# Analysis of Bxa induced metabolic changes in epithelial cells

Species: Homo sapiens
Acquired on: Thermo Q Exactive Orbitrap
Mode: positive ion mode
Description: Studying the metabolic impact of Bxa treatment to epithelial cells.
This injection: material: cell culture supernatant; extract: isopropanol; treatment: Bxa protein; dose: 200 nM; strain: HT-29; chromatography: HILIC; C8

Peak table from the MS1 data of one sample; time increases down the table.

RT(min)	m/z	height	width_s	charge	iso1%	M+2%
0.45	365.106	1.2e5	2	1	10	-
0.45	288.290	9.9e4	63	1	16	-
0.45	214.228	6.5e4	2	1	12	-
0.45	560.471	4.5e4	1	-	-	-
0.45	316.321	4.3e4	6	-	-	-
0.45	116.107	3.8e4	2	-	-	-
0.45	203.053	2.8e4	1	-	-	-
0.45	212.212	2.4e4	2	-	-	-
0.45	101.115	2.3e4	3	-	-	-
0.45	158.173	2.2e4	2	-	-	-
0.45	422.385	2.1e4	2	-	-	-
0.45	284.207	2.0e4	1	-	-	-
0.45	78.723	1.9e4	1	-	-	-
0.46	273.254	6.9e4	5	1	16	-
0.46	80.948	3.5e4	2	-	-	-
0.46	444.309	3.2e4	5	1	23	-
0.46	334.223	2.9e4	6	-	-	-
0.46	466.411	2.9e4	2	1	29	-
0.46	554.463	2.4e4	2	-	-	-
0.46	368.243	1.9e4	28	-	-	-
0.47	216.923	7.7e4	2	-	-	-
0.47	118.086	4.7e4	39	-	-	-
0.47	128.071	4.4e4	41	-	-	-
0.47	158.964	4.0e4	3	-	-	-
0.47	90.977	3.2e4	3	-	-	-
0.47	553.460	3.1e4	2	-	-	-
0.47	569.434	2.8e4	2	1	45	-
0.47	318.228	2.4e4	7	-	-	-
0.47	218.920	2.4e4	2	-	-	-
0.47	316.212	2.1e4	11	-	-	-
0.47	172.133	2.1e4	16	-	-	-
0.47	346.223	2.0e4	42	-	-	-
0.47	290.196	1.9e4	5	-	-	-
0.47	226.952	1.3e5	2	-	-	-
0.47	135.003	1.9e4	3	-	-	-
0.48	250.178	9.7e4	7	-	-	-
0.48	132.102	9.4e4	4	-	-	-
0.48	371.316	5.3e4	41	1	32	-
0.48	144.982	4.8e4	29	-	-	-
0.48	243.942	3.1e4	4	-	-	-
0.48	146.980	2.3e4	29	-	-	-
0.49	186.149	5.2e4	19	-	-	-
0.49	144.102	2.9e4	40	-	-	-
0.49	86.096	4.0e4	31	-	-	-
0.51	107.967	4.9e4	17	-	-	-
0.51	266.173	2.0e4	7	-	-	-
0.51	166.086	3.7e4	60	-	-	-
0.51	130.086	2.8e4	60	-	-	-
0.52	158.027	1.1e5	3	-	-	-
0.53	132.102	8.8e4	6	-	-	-
0.53	128.143	1.0e5	8	-	-	-
0.57	74.096	6.4e4	6	-	-	-
0.57	92.037	3.4e4	72	-	-	-
0.60	158.027	8.7e4	3	-	-	-
0.61	341.104	1.9e4	14	-	-	-
0.64	132.102	8.0e4	3	-	-	-
0.65	158.027	8.8e4	6	-	-	-
0.67	158.154	2.3e4	60	-	-	-
0.68	174.128	2.7e4	42	-	-	-
0.69	90.055	2.1e4	61	-	-	-
0.69	483.409	3.5e4	63	-	-	-
0.70	438.379	1.0e5	62	-	-	-
0.71	482.406	1.4e5	63	-	-	-
0.71	380.337	2.2e4	61	-	-	-
0.73	158.027	8.2e4	3	-	-	-
0.75	647.459	1.9e4	31	-	-	-
0.76	132.102	8.2e4	9	-	-	-
0.76	496.421	4.9e4	63	-	-	-
0.76	540.447	4.5e4	63	-	-	-
0.77	114.091	3.3e4	62	-	-	-
0.78	81.045	2.5e4	62	-	-	-
0.79	439.383	2.6e4	62	1	20	-
0.79	195.088	3.8e4	61	-	-	-
0.79	571.461	2.7e4	60	-	-	-
0.83	171.149	9.0e4	9	-	-	-
0.83	158.027	8.3e4	3	-	-	-
0.86	223.988	7.6e4	56	-	-	-
0.86	100.076	7.2e4	39	-	-	-
0.86	468.390	6.1e4	63	-	-	-
0.87	124.087	6.8e4	39	-	-	-
0.88	394.353	3.6e4	62	-	-	-
0.89	158.027	8.2e4	7	-	-	-
0.91	615.223	2.0e4	3	1	25	-
0.91	294.952	1.1e5	25	-	-	-
0.92	566.303	7.3e4	5	1	24	9
0.92	393.334	6.5e4	4	1	25	-
0.92	269.035	6.5e4	7	-	-	-
0.92	406.389	2.0e4	6	-	-	-
0.93	371.352	8.8e4	6	1	27	-
0.93	491.302	4.8e4	4	-	-	-
0.93	388.379	4.5e4	6	1	25	-
0.93	514.378	3.2e4	6	-	-	-
0.93	522.951	2.4e4	5	-	-	-
0.93	458.315	2.3e4	5	-	-	-
0.94	389.363	3.6e4	6	1	28	-
0.94	268.015	4.7e4	8	-	-	-
0.94	223.977	3.0e4	9	-	-	-
0.95	262.960	2.7e4	5	-	-	-
0.95	232.986	2.0e4	4	-	-	-
0.97	116.071	5.2e4	63	-	-	-
